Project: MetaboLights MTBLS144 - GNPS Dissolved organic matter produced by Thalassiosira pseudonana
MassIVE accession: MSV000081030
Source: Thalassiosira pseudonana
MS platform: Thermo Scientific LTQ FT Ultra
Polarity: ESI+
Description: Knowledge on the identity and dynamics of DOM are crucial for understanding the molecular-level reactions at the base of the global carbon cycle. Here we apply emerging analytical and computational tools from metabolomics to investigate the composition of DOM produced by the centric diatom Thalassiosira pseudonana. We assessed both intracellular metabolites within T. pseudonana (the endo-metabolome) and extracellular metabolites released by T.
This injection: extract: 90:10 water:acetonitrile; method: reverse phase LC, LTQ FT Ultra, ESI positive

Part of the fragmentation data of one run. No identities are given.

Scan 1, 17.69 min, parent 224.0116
idx,m/e,int %
1,149.009,100
2,150.055,11
3,167.155,1
4,177.091,1
5,181.937,3
6,182.951,37

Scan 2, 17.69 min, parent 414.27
idx,m/e,int %
1,139.123,2
2,170.962,12
3,188.958,17
4,190.053,1
5,277.087,8
6,289.086,5
7,301.088,100
8,302.091,22
9,303.037,2
10,377.018,1

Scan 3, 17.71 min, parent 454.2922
idx,m/e,int %
1,225.020,31
2,305.113,71
3,306.222,56
4,319.251,50
5,321.193,36
6,335.294,30
7,345.237,61
8,359.079,48
9,385.016,51
10,387.097,42
11,392.849,49
12,394.908,48
13,406.979,41
14,409.173,81
15,410.931,41
16,411.719,34
17,412.231,63
18,413.014,100
19,415.208,33
20,417.085,99
21,418.078,98
22,419.121,89

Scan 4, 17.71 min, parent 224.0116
idx,m/e,int %
1,149.022,100
2,150.038,11
3,162.951,1
4,167.182,2
5,177.149,1
6,181.918,4
7,182.945,46
8,183.904,1
9,187.105,1

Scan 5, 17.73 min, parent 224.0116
idx,m/e,int %
1,149.058,100
2,150.022,11
3,155.092,1
4,177.074,1
5,181.977,3
6,182.974,49
7,183.824,1

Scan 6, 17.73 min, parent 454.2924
idx,m/e,int %
1,272.875,29
2,304.834,38
3,319.107,31
4,345.290,57
5,346.293,41
6,358.950,53
7,371.021,24
8,373.306,24
9,386.135,24
10,387.108,42
11,393.982,37
12,404.948,28
13,407.005,47
14,408.972,100
15,411.139,53
16,412.028,48
17,412.683,80
18,415.218,34
19,417.160,26
20,417.876,26
21,418.396,27
22,419.232,29

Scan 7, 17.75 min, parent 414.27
idx,m/e,int %
1,138.990,2
2,170.963,6
3,188.942,14
4,190.195,2
5,277.114,7
6,289.021,8
7,301.106,100
8,302.055,15
9,303.122,2
10,372.346,2
11,372.998,1
12,377.106,2

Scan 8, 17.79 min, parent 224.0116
idx,m/e,int %
1,149.032,100
2,149.968,11
3,177.114,1
4,180.897,1
5,181.975,7
6,182.956,56

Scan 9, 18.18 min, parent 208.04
idx,m/e,int %
1,125.961,2
2,127.080,48
3,133.137,9
4,135.117,4
5,139.077,20
6,140.037,3
7,145.115,4
8,147.068,4
9,151.146,13
10,152.035,2
11,160.168,4
12,160.955,35
13,161.819,3
14,163.002,10
15,164.962,6
16,166.007,70
17,166.920,100
18,168.155,2
19,172.192,2
20,174.078,2
21,179.172,5
22,180.111,3

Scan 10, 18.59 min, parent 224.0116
idx,m/e,int %
1,147.192,2
2,149.014,46
3,150.104,6
4,151.177,1
5,160.995,1
6,163.206,2
7,167.160,2
8,177.033,2
9,178.071,1
10,181.161,2
11,181.950,14
12,182.961,100
13,187.228,3

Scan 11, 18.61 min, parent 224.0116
idx,m/e,int %
1,95.072,1
2,99.995,2
3,109.107,1
4,149.039,53
5,150.116,7
6,163.050,2
7,165.133,2
8,166.971,1
9,168.158,1
10,176.861,2
11,178.110,3
12,182.051,18
13,182.996,100
14,183.940,4
15,192.204,2
16,194.848,1
17,200.878,1

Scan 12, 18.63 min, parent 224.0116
idx,m/e,int %
1,81.112,1
2,109.049,2
3,122.963,1
4,139.072,1
5,149.016,42
6,150.093,5
7,163.165,1
8,176.965,3
9,177.876,2
10,181.961,17
11,182.927,100
12,183.825,3
13,191.080,1
14,195.086,2

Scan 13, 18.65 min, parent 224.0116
idx,m/e,int %
1,135.181,1
2,148.989,43
3,150.007,5
4,151.098,1
5,163.158,4
6,167.009,1
7,177.100,4
8,178.056,2
9,181.988,20
10,182.914,100
11,183.950,1
12,187.231,3

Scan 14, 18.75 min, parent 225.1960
idx,m/e,int %
1,100.133,100
2,101.049,3
3,109.076,2
4,143.135,13
5,149.141,1
6,179.181,1
7,182.973,19
8,183.859,7
9,189.096,1
10,195.059,1

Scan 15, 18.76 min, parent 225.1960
idx,m/e,int %
1,95.020,3
2,119.104,2
3,121.141,1
4,123.100,4
5,127.106,5
6,133.090,2
7,143.064,100
8,147.146,2
9,149.089,2
10,150.105,9
11,151.134,10
12,165.031,3
13,167.138,2
14,168.108,4
15,169.160,3
16,177.215,2
17,182.056,3
18,182.913,98
19,183.931,29
20,185.026,4
21,196.141,2
22,197.061,4

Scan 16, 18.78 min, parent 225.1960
idx,m/e,int %
1,100.128,100
2,101.093,1
3,143.107,13
4,150.173,1
5,182.928,19
6,183.938,7
7,195.137,1

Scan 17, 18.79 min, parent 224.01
idx,m/e,int %
1,100.111,40
2,123.052,1
3,137.026,1
4,143.149,4
5,149.031,31
6,150.151,5
7,151.048,2
8,163.139,2
9,165.208,1
10,166.928,1
11,168.101,1
12,177.187,4
13,179.115,1
14,179.893,3
15,181.918,14
16,182.952,100
17,188.129,1
18,192.061,1
19,196.242,3
20,197.137,1
21,200.985,1

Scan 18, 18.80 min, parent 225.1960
idx,m/e,int %
1,100.138,100
2,143.119,13
3,182.021,1
4,183.008,19
5,183.985,6

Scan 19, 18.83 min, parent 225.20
idx,m/e,int %
1,95.116,1
2,143.142,42
3,144.082,1
4,149.158,3
5,150.166,3
6,151.098,3
7,161.187,2
8,161.874,1
9,166.975,2
10,168.027,1
11,169.154,2
12,178.179,2
13,182.188,5
14,182.967,100
15,183.886,30
16,187.990,2
17,189.198,2
18,193.146,1
19,196.165,3
20,197.009,4

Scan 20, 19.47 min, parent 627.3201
idx,m/e,int %
1,202.985,3
2,220.968,5
3,255.162,2
4,259.014,3
5,271.089,5
6,277.073,10
7,333.078,100
8,350.661,7
9,491.336,1
10,547.128,3
11,564.538,4
12,565.121,73

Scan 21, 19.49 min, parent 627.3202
idx,m/e,int %
1,202.950,3
2,221.080,4
3,241.242,1
4,255.084,4
5,259.088,3
6,271.116,4
7,277.083,11
8,333.063,100
9,334.116,1
10,350.697,8
11,373.892,1
12,491.216,2
13,547.172,3
14,565.088,87
15,566.080,2
16,580.913,1

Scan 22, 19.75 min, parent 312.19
idx,m/e,int %
1,209.123,4
2,237.099,100
3,238.064,13
4,255.051,23
5,255.985,3
6,265.130,2

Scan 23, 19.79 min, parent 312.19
idx,m/e,int %
1,209.124,3
2,237.108,100
3,238.079,12
4,255.071,23
5,256.045,3
6,265.105,2

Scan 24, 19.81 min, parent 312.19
idx,m/e,int %
1,209.124,4
2,237.082,100
3,238.064,12
4,255.077,22
5,256.027,3
6,265.058,2

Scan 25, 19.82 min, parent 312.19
idx,m/e,int %
1,209.124,3
2,237.038,100
3,238.077,11
4,255.043,23
5,256.029,3
6,265.114,2

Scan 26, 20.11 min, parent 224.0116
idx,m/e,int %
1,83.073,2
2,139.183,2
3,145.138,1
4,149.030,17
5,163.132,2
6,163.895,1
7,166.969,2
8,177.179,3
9,178.162,1
10,180.029,1
11,181.082,2
12,182.045,13
13,182.895,100
14,183.857,4
15,187.180,1
16,197.176,1
17,200.872,1

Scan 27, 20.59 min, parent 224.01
idx,m/e,int %
1,109.052,1
2,147.126,1
3,149.006,15
4,163.214,1
5,177.134,3
6,177.978,2
7,180.977,2
8,181.991,13
9,182.868,100
10,184.063,5
11,191.180,1
12,194.909,1
13,200.908,3

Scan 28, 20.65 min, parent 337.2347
idx,m/e,int %
1,127.077,100
2,128.060,3
3,129.061,28
4,180.218,1
5,191.204,1
6,222.095,2
7,224.233,1
8,231.225,1
9,252.101,1
10,255.189,1
11,256.151,3
12,263.128,2
13,265.293,2
14,291.011,7
15,293.183,2
16,295.002,13
17,295.795,30
18,297.172,1
19,301.250,2
20,305.021,2
21,306.038,1
22,306.955,4

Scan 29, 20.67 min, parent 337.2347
idx,m/e,int %
1,127.031,100
2,127.925,2
3,128.992,26
4,180.053,1
5,208.209,1
6,223.022,2
7,254.151,1
8,275.980,2
9,280.142,1
10,283.234,2
11,287.218,2
12,291.086,9
13,292.153,1
14,293.249,3
15,294.129,2
16,294.891,11
17,295.951,49
18,296.814,3
19,306.957,3
20,308.717,2
21,311.905,2
22,337.232,43

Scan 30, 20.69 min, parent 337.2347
idx,m/e,int %
1,127.018,100
2,129.035,34
3,200.951,1
4,235.200,1
5,237.120,1
6,256.189,8
7,257.002,1
8,261.861,2
9,263.914,2
10,273.233,3
11,277.105,4
12,281.032,3
13,290.087,2
14,291.010,6
15,293.193,2
16,294.730,10
17,295.761,47
18,296.959,4
19,298.685,2
20,301.226,4
21,306.144,1
22,320.988,1

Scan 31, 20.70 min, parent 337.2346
idx,m/e,int %
1,127.065,100
2,128.157,5
3,129.051,29
4,130.149,2
5,237.259,2
6,237.863,2
7,256.310,6
8,273.325,3
9,277.280,3
10,281.314,3
11,289.967,2
12,291.031,7
13,292.280,2
14,294.217,2
15,294.901,10
16,295.860,33
17,297.116,4
18,301.271,2
19,303.184,2
20,309.012,3
21,310.368,2
22,312.681,2

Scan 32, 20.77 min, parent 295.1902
idx,m/e,int %
1,85.083,3
2,121.160,1
3,133.108,2
4,139.142,6
5,161.077,5
6,165.112,1
7,175.129,5
8,177.108,1
9,179.135,4
10,181.112,1
11,185.064,2
12,193.110,6
13,195.143,4
14,203.089,13
15,221.026,100
16,225.084,2
17,231.231,1
18,237.151,2
19,239.047,42
20,249.137,9
21,259.157,3
22,267.159,3

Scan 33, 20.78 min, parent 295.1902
idx,m/e,int %
1,85.079,3
2,121.129,1
3,133.158,2
4,137.083,2
5,139.072,5
6,161.045,5
7,175.149,5
8,177.182,1
9,179.105,4
10,185.000,3
11,193.113,6
12,195.159,5
13,203.102,12
14,221.081,100
15,225.029,2
16,231.133,1
17,237.138,2
18,239.101,39
19,249.109,10
20,259.143,3
21,267.157,4

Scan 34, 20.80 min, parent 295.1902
idx,m/e,int %
1,85.078,3
2,119.082,1
3,121.165,1
4,133.162,2
5,137.126,2
6,139.110,5
7,161.132,5
8,175.105,5
9,177.135,1
10,179.049,3
11,185.111,2
12,193.148,6
13,195.186,4
14,203.127,12
15,221.049,100
16,225.046,2
17,231.183,1
18,237.211,1
19,239.050,39
20,249.167,10
21,259.173,3
22,267.150,3

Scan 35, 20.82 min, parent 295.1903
idx,m/e,int %
1,85.077,3
2,119.147,1
3,121.155,1
4,133.116,1
5,137.096,2
6,139.120,5
7,161.093,4
8,175.116,6
9,177.167,2
10,179.084,4
11,185.056,1
12,193.124,6
13,195.139,4
14,203.051,13
15,221.090,100
16,224.987,2
17,231.110,1
18,237.055,1
19,239.135,40
20,249.159,9
21,259.099,3
22,267.182,4

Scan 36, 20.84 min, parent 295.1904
idx,m/e,int %
1,85.075,3
2,119.126,1
3,121.126,1
4,133.098,1
5,137.136,2
6,139.152,5
7,161.082,5
8,175.103,4
9,177.176,1
10,179.092,3
11,185.157,1
12,193.063,6
13,195.088,4
14,203.134,12
15,221.047,100
16,225.037,2
17,237.081,1
18,239.071,38
19,249.141,9
20,259.094,3
21,267.188,4

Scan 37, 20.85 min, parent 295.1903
idx,m/e,int %
1,85.108,3
2,133.077,1
3,137.148,2
4,139.084,5
5,161.055,5
6,175.135,5
7,177.207,1
8,179.072,3
9,185.062,2
10,193.111,6
11,195.131,4
12,203.078,13
13,221.056,100
14,224.957,2
15,231.163,1
16,239.094,38
17,249.107,9
18,259.164,3
19,267.143,4

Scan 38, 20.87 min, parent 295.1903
idx,m/e,int %
1,85.034,3
2,119.114,1
3,133.104,1
4,137.111,3
5,139.128,4
6,161.080,4
7,175.111,5
8,177.139,1
9,179.054,4
10,185.090,2
11,193.164,5
12,195.114,4
13,203.078,12
14,221.066,100
15,225.055,2
16,237.084,1
17,239.039,39
18,249.161,9
19,259.100,3
20,267.076,3

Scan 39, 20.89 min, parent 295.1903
idx,m/e,int %
1,85.043,3
2,121.093,1
3,133.124,1
4,137.123,3
5,139.126,6
6,161.083,4
7,175.091,6
8,177.127,1
9,179.013,3
10,185.023,2
11,193.092,7
12,195.158,4
13,203.116,13
14,221.031,100
15,225.064,2
16,237.148,1
17,239.052,42
18,249.160,10
19,259.083,3
20,267.091,4

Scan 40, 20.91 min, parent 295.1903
idx,m/e,int %
1,85.059,3
2,119.120,1
3,133.151,1
4,137.095,2
5,139.130,6
6,161.130,4
7,175.102,4
8,177.125,1
9,179.125,4
10,181.157,1
11,185.070,2
12,193.105,7
13,195.097,4
14,203.117,12
15,221.127,100
16,225.069,3
17,237.109,1
18,239.081,41
19,249.218,10
20,259.108,3
21,267.149,4

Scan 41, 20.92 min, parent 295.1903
idx,m/e,int %
1,85.098,3
2,119.093,1
3,121.097,1
4,133.140,1
5,137.112,3
6,139.113,5
7,161.060,4
8,175.154,4
9,179.118,4
10,181.125,1
11,185.061,2
12,193.112,7
13,195.161,4
14,203.108,12
15,221.088,100
16,225.045,3
17,231.142,1
18,237.119,1
19,239.121,41
20,249.120,8
21,259.130,3
22,267.157,3

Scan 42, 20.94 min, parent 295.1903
idx,m/e,int %
1,85.053,4
2,119.112,1
3,123.105,1
4,133.137,2
5,137.153,3
6,139.124,5
7,161.047,5
8,175.107,5
9,177.133,1
10,179.126,3
11,185.087,2
12,193.101,7
13,195.092,4
14,203.096,12
15,221.062,100
16,225.045,3
17,237.055,2
18,239.070,44
19,249.123,9
20,259.036,3
21,267.150,4

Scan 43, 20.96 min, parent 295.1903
idx,m/e,int %
1,85.094,3
2,119.126,1
3,133.094,2
4,137.060,3
5,139.106,5
6,161.096,5
7,175.084,5
8,177.082,1
9,179.189,3
10,185.101,3
11,193.114,6
12,195.126,4
13,203.065,13
14,221.039,100
15,224.930,2
16,237.150,1
17,239.072,43
18,249.135,10
19,259.189,3
20,267.111,4

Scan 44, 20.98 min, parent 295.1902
idx,m/e,int %
1,85.091,3
2,119.064,1
3,121.038,1
4,133.148,1
5,137.100,3
6,139.127,5
7,161.098,5
8,175.126,5
9,179.057,3
10,185.105,2
11,193.156,6
12,195.176,4
13,203.076,13
14,221.063,100
15,225.055,3
16,237.155,2
17,239.104,41
18,249.128,11
19,259.150,3
20,267.049,5

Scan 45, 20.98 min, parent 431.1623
idx,m/e,int %
1,185.048,7
2,192.151,2
3,197.243,2
4,276.197,3
5,294.866,2
6,321.031,3
7,333.104,3
8,352.659,2
9,367.963,2
10,370.908,3
11,384.252,4
12,384.959,4
13,386.171,2
14,387.944,4
15,389.041,29
16,390.001,100
17,391.059,11
18,394.154,3
19,395.208,3
20,402.146,2
21,407.490,4
22,409.003,2

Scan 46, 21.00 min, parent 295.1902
idx,m/e,int %
1,85.067,3
2,121.121,1
3,137.134,2
4,139.100,5
5,161.065,5
6,165.087,1
7,175.127,5
8,177.148,1
9,179.130,4
10,181.109,1
11,185.054,2
12,193.107,7
13,195.143,4
14,203.132,13
15,221.079,100
16,225.009,3
17,235.207,1
18,237.119,1
19,239.097,42
20,249.108,11
21,259.136,3
22,267.168,3

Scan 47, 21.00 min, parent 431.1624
idx,m/e,int %
1,166.960,3
2,185.070,5
3,280.071,3
4,283.318,3
5,294.996,3
6,333.923,3
7,337.043,3
8,358.195,2
9,359.088,5
10,362.860,5
11,364.178,4
12,365.957,3
13,368.417,3
14,370.452,3
15,384.993,16
16,389.014,36
17,390.065,100
18,391.157,6
19,395.009,4
20,397.946,3
21,406.704,5
22,407.877,5

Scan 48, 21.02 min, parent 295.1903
idx,m/e,int %
1,85.085,3
2,133.113,2
3,137.121,2
4,139.111,5
5,161.122,5
6,175.138,5
7,177.105,2
8,179.075,4
9,185.028,2
10,193.083,6
11,195.162,5
12,203.076,11
13,221.087,100
14,225.022,3
15,237.152,2
16,239.119,37
17,249.151,9
18,259.080,3
19,267.162,6

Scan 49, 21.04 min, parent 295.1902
idx,m/e,int %
1,85.063,3
2,133.132,1
3,139.110,5
4,161.098,5
5,175.086,5
6,177.142,1
7,179.062,4
8,185.064,2
9,193.119,6
10,195.134,4
11,203.110,12
12,221.097,100
13,225.034,2
14,235.172,1
15,237.073,2
16,239.088,41
17,249.140,10
18,259.116,3
19,267.138,4

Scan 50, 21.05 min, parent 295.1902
idx,m/e,int %
1,85.053,3
2,119.129,1
3,121.108,1
4,133.112,2
5,137.142,3
6,139.145,5
7,161.091,5
8,175.123,6
9,177.124,1
10,179.075,3
11,185.047,2
12,193.089,6
13,195.143,5
14,203.137,13
15,221.093,100
16,225.191,2
17,237.062,2
18,239.041,39
19,249.145,9
20,259.126,4
21,267.154,4

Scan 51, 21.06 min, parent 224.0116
idx,m/e,int %
1,100.105,5
2,133.146,1
3,139.031,1
4,143.139,2
5,149.037,13
6,150.142,2
7,161.020,4
8,163.051,2
9,177.169,5
10,178.069,1
11,181.091,2
12,181.933,12
13,182.926,100
14,183.844,3
15,195.141,1
16,200.925,2

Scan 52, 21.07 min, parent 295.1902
idx,m/e,int %
1,85.056,3
2,119.063,1
3,121.095,1
4,137.104,2
5,139.087,5
6,161.076,5
7,175.117,5
8,177.114,1
9,179.080,4
10,185.062,2
11,193.128,6
12,195.157,4
13,203.084,12
14,221.114,100
15,225.000,3
16,226.962,1
17,231.192,2
18,237.156,2
19,239.063,42
20,249.112,11
21,259.151,4
22,267.096,4

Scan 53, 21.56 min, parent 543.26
idx,m/e,int %
1,267.072,2
2,301.081,6
3,302.046,1
4,303.074,100
5,303.992,15
6,321.039,5
7,321.831,1
8,328.036,2
9,361.984,12
10,363.090,1
11,385.033,1
12,402.277,9
13,403.124,2
14,410.218,3
15,427.132,13
16,428.251,3
17,444.130,14
18,445.144,3
19,475.216,4
20,496.967,1
21,509.176,78
22,510.268,25

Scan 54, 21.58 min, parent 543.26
idx,m/e,int %
1,301.073,6
2,302.120,1
3,303.085,100
4,304.125,16
5,320.966,8
6,361.985,10
7,363.012,2
8,368.299,1
9,385.276,1
10,393.156,1
11,402.160,10
12,403.185,2
13,410.199,1
14,427.207,14
15,428.096,4
16,444.114,12
17,445.151,3
18,475.183,5
19,496.894,2
20,509.221,81
21,510.222,24

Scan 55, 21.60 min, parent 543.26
idx,m/e,int %
1,301.081,4
2,303.056,100
3,304.130,11
4,320.900,8
5,328.254,1
6,344.191,1
7,362.021,11
8,362.935,2
9,402.150,8
10,403.237,2
11,413.315,1
12,427.173,12
13,428.238,1
14,444.066,12
15,445.026,2
16,475.406,3
17,496.881,3
18,501.993,1
19,508.761,2
20,509.277,70
21,510.231,22

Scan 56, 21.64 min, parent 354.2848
idx,m/e,int %
1,103.093,100
2,163.193,1
3,173.074,2
4,175.140,58
5,181.062,5
6,237.014,10
7,238.039,1
8,249.224,1
9,266.123,1
10,272.324,1
11,279.104,4
12,291.138,1
13,293.034,2
14,294.317,1
15,295.173,2
16,308.934,2
17,311.042,1
18,311.972,4
19,312.926,13
20,313.727,8
21,318.162,3
22,323.329,1

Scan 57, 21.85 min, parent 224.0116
idx,m/e,int %
1,143.141,2
2,149.001,11
3,161.052,1
4,162.038,1
5,165.093,1
6,167.034,1
7,168.160,2
8,177.143,3
9,179.896,1
10,181.967,14
11,182.942,100
12,183.916,4
13,186.990,2
14,194.924,3
15,196.195,1
16,197.160,1
17,200.954,2

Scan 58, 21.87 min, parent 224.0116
idx,m/e,int %
1,149.087,12
2,159.886,1
3,163.094,1
4,167.139,1
5,167.987,1
6,177.173,3
7,181.028,1
8,182.015,11
9,182.954,100
10,183.839,5
11,200.867,2

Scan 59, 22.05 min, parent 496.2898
idx,m/e,int %
1,303.024,2
2,348.936,4
3,359.091,7
4,371.149,13
5,376.682,3
6,377.204,2
7,386.999,15
8,404.314,3
9,404.902,11
10,412.941,1
11,413.909,4
12,415.002,59
13,422.853,4
14,432.241,9
15,432.928,50
16,442.919,2
17,454.921,1
18,460.154,16
19,460.914,100

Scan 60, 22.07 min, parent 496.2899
idx,m/e,int %
1,302.894,5
2,348.849,5
3,359.011,11
4,371.087,14
5,376.944,5
6,387.105,16
7,404.739,15
8,414.955,72
9,422.945,4
10,432.770,65
11,450.026,1
12,460.381,32
13,460.905,100

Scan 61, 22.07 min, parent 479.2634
idx,m/e,int %
1,293.172,25
2,294.131,17
3,316.677,13
4,345.296,11
5,349.071,12
6,359.395,13
7,365.132,23
8,371.399,13
9,396.411,41
10,397.390,19
11,404.892,28
12,405.734,17
13,414.951,100
14,419.021,30
15,432.473,40
16,432.975,56
17,433.799,28
18,434.471,18
19,436.855,37
20,438.001,24
21,442.882,39
22,448.373,14

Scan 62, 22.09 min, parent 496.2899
idx,m/e,int %
1,285.016,1
2,303.190,3
3,315.205,1
4,348.816,5
5,358.987,9
6,371.118,14
7,376.837,5
8,387.084,15
9,404.826,12
10,414.909,62
11,422.798,3
12,432.168,12
13,432.882,43
14,443.001,1
15,460.216,18
16,460.830,100

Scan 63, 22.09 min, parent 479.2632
idx,m/e,int %
1,239.068,19
2,293.042,68
3,305.365,31
4,321.285,17
5,337.236,17
6,348.817,27
7,359.185,57
8,364.679,34
9,371.081,26
10,372.422,26
11,385.185,20
12,391.881,18
13,396.150,45
14,414.939,38
15,425.256,20
16,432.368,28
17,432.994,100
18,434.197,17
19,436.971,36
20,438.094,72
21,443.165,22
22,457.559,22
